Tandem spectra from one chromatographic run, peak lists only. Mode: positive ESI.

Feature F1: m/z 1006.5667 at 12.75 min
(200.106 107)
(214.122 97)
(424.204 65)
(434.188 157)
(435.196 73)
(436.187 87)
(438.226 79)
(440.215 65)
(773.410 648)
(774.410 640)
(775.406 672)
(776.409 219)
(787.423 915)
(788.427 999)
(789.423 962)
(790.423 305)
(791.421 67)
(1006.569 516)

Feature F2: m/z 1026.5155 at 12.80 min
(1026.516 999)

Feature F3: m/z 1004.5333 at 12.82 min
(200.107 57)
(209.131 25)
(214.122 25)
(434.188 95)
(435.192 27)
(436.188 22)
(438.222 55)
(773.407 292)
(774.409 135)
(775.405 99)
(776.409 24)
(787.423 999)
(788.426 430)
(789.427 270)
(790.424 67)
(943.520 47)
(944.520 25)
(986.528 23)

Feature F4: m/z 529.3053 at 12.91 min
(198.071 49)
(529.306 999)

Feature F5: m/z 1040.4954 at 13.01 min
(969.488 71)
(970.492 33)
(971.484 23)
(995.474 91)
(996.474 49)
(997.467 24)
(998.447 7)
(1040.494 999)

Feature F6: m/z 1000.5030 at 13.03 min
(209.132 50)
(228.101 59)
(424.207 135)
(425.207 24)
(426.198 22)
(434.190 92)
(745.406 24)
(773.408 999)
(774.410 450)
(775.411 247)
(776.417 48)

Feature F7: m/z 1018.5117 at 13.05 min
(209.131 36)
(228.104 57)
(424.206 52)
(434.194 119)
(436.192 36)
(773.406 999)
(774.412 520)
(775.403 264)
(776.398 57)

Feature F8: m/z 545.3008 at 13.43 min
(156.042 184)
(184.037 183)
(185.046 89)
(201.039 218)
(223.132 143)
(258.076 100)
(259.083 181)
(318.094 92)
(331.106 244)
(402.191 90)
(415.163 255)
(416.163 70)
(431.189 136)
(469.334 116)
(527.286 141)
(528.292 79)
(543.277 124)
(545.299 999)

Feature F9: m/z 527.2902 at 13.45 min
(525.274 106)
(527.288 999)

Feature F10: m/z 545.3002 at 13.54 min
(156.042 33)
(201.041 58)
(259.085 48)
(349.242 35)
(373.143 38)
(443.195 999)
(444.197 200)
(445.200 61)
(469.336 62)
(527.287 121)
(528.292 64)
(545.299 549)

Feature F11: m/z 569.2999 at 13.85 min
(157.047 73)
(184.037 115)
(185.045 206)
(201.039 120)
(318.097 105)
(331.104 210)
(401.187 60)
(402.190 145)
(431.194 181)
(443.194 999)
(444.198 152)
(445.210 62)
(483.226 762)
(484.230 171)
(523.258 90)
(551.285 264)
(552.294 127)
(569.299 695)

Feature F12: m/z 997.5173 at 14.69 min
(200.105 66)
(424.202 117)
(434.189 72)
(446.183 74)
(773.408 999)
(774.410 521)
(775.406 534)
(776.405 161)
(777.416 61)
(785.409 114)
(929.494 44)
(972.493 44)
(973.508 44)
(984.497 94)
(985.520 43)
(986.512 46)

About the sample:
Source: Desmonostoc sp.
Acquired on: impact
Fraction: BB1
Strain: Cc2 (strain 142)
Data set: Fractionation of strain 142 and 5
